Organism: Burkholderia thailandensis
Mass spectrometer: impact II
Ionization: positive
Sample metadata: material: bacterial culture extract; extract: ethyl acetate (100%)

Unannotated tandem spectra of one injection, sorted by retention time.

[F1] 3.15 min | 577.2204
```
> 70.0649 5
> 120.0813 4
> 210.0799 23
> 278.0350 6
> 296.0454 94
> 297.0489 10
> 298.0429 40
> 306.0298 10
> 308.0273 5
> 350.0554 7
> 367.0822 100
> 368.0852 15
> 369.0793 41
> 575.2820 6
```

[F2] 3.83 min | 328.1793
```
> 70.0650 15
> 82.0523 13
> 84.0810 5
> 86.0964 7
> 116.0710 11
> 121.0398 5
> 128.1068 14
> 132.0812 10
> 168.0536 6
> 189.1143 4
> 201.1400 6
> 208.1435 6
> 211.1438 5
> 213.1231 11
> 217.1148 7
> 218.1294 9
> 248.1393 14
> 300.1825 10
> 328.1777 100
```

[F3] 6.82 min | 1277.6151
```
> 967.9951 90
> 968.4954 100
> 968.9973 61
> 969.4990 21
> 970.0005 8
> 1277.6117 71
```

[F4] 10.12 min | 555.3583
```
> 270.1852 100
> 271.1887 16
> 286.1803 71
> 287.1832 12
```

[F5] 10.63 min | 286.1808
```
> 130.0652 3
> 132.0436 2
> 144.0447 3
> 146.0596 2
> 158.0601 8
> 159.0676 18
> 160.0739 3
> 162.0553 7
> 172.0761 8
> 173.0826 6
> 175.0632 6
> 184.0755 8
> 186.0916 4
> 198.0922 7
> 284.1260 12
> 284.2015 4
> 286.1805 100
```

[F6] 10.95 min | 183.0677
```
> 129.0690 33
> 154.0659 71
> 156.0812 26
> 183.0676 100
```

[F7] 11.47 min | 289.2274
```
> 173.0841 10
> 174.0878 14
> 187.0959 4
> 287.2208 100
```

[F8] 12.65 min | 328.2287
```
> 144.0814 6
> 160.0778 4
> 172.0775 11
> 173.0840 12
> 174.0909 5
> 176.0719 4
> 184.0769 5
> 186.0916 5
> 198.0922 9
> 212.1079 4
> 328.2277 100
```

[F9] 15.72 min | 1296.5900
```
> 659.2871 100
> 660.2902 35
> 661.2927 7
> 977.4349 16
> 977.9357 16
> 978.4376 9
> 1296.5872 45
```

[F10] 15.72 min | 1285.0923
```
> 581.2425 7
> 637.3046 100
> 638.3088 38
> 639.3137 8
> 659.2869 73
> 660.2897 26
> 661.2950 6
> 966.4460 13
> 966.9451 15
> 967.4492 11
> 967.9499 4
> 1273.6003 52
> 1274.6067 36
> 1275.6122 14
> 1285.0958 22
```

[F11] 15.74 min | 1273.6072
```
> 581.2424 14
> 637.3049 100
> 638.3080 33
> 639.3120 6
> 1273.6017 48
```

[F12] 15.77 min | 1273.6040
```
> 581.2426 14
> 582.2471 4
> 637.3053 100
> 638.3084 34
> 639.3119 7
> 1273.6011 63
```

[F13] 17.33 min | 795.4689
```
> 300.1956 100
> 301.1991 17
> 795.4667 22
```

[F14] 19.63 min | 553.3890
```
> 313.1803 18
> 314.1839 2
> 553.3871 100
```

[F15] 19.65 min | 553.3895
```
> 313.1804 18
> 314.1833 2
> 553.3877 100
```

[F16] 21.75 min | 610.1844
```
> 73.0463 74
> 74.0468 5
> 147.0655 30
> 149.0451 34
> 167.0553 9
> 200.9539 5
> 221.0845 45
> 222.0849 10
> 225.0426 5
> 239.0947 28
> 240.0958 6
> 266.9985 35
> 267.9988 8
> 281.0511 35
> 282.0520 7
> 285.0097 43
> 286.0107 9
> 299.0614 33
> 300.0629 8
> 326.9653 5
> 344.9767 6
> 355.0693 100
> 356.0705 25
> 357.0676 12
> 400.9833 11
> 418.9933 6
> 577.1255 5
> 610.1819 84
```

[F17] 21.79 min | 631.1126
```
> 631.1117 100
```

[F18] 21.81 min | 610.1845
```
> 73.0462 82
> 74.0470 5
> 147.0655 44
> 149.0446 33
> 167.0553 5
> 207.0325 6
> 221.0843 68
> 222.0850 12
> 239.0948 26
> 266.9986 57
> 267.9995 13
> 268.9958 7
> 281.0506 50
> 282.0512 12
> 283.0481 5
> 285.0094 42
> 286.0103 9
> 299.0616 32
> 300.0620 8
> 326.9648 8
> 344.9763 6
> 355.0693 100
> 356.0700 30
> 357.0668 15
> 400.9846 18
> 401.9843 5
> 418.9952 8
> 610.1821 68
```

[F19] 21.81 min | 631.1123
```
> 631.1116 100
```

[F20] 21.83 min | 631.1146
```
> 631.1121 100
```

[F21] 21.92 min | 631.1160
```
> 631.1117 100
```

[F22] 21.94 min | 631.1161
```
> 631.1111 100
```

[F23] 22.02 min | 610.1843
```
> 73.0462 82
> 147.0655 39
> 149.0451 40
> 167.0557 8
> 207.0322 7
> 221.0846 53
> 222.0851 11
> 225.0428 8
> 239.0957 32
> 266.9991 40
> 267.9991 9
> 268.9802 5
> 281.0515 37
> 282.0508 9
> 285.0103 44
> 286.0107 10
> 299.0615 35
> 300.0623 7
> 326.9646 6
> 344.9782 6
> 355.0700 100
> 356.0710 32
> 357.0668 13
> 371.1013 6
> 400.9838 13
> 418.9961 9
> 577.1257 6
> 610.1833 92
```

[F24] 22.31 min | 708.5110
```
> 439.2034 22
> 440.2070 6
> 495.2657 86
> 496.2699 26
> 497.2710 4
> 551.3278 46
> 552.3298 17
> 553.3362 4
> 607.3914 14
> 663.4514 66
> 664.4561 28
> 665.4620 7
> 706.4795 5
> 708.5098 100
```

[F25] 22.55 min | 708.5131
```
> 383.1396 4
> 439.2035 22
> 440.2037 7
> 495.2654 95
> 496.2688 32
> 497.2744 5
> 551.3282 48
> 552.3315 15
> 607.3898 13
> 608.3921 6
> 663.4518 65
> 664.4569 30
> 665.4601 6
> 708.5098 100
```

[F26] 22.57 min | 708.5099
```
> 439.2044 25
> 440.2079 6
> 495.2661 100
> 496.2703 27
> 497.2712 4
> 551.3276 46
> 552.3301 15
> 607.3892 15
> 608.3954 5
> 663.4514 70
> 664.4560 24
> 665.4550 6
> 708.5095 92
```
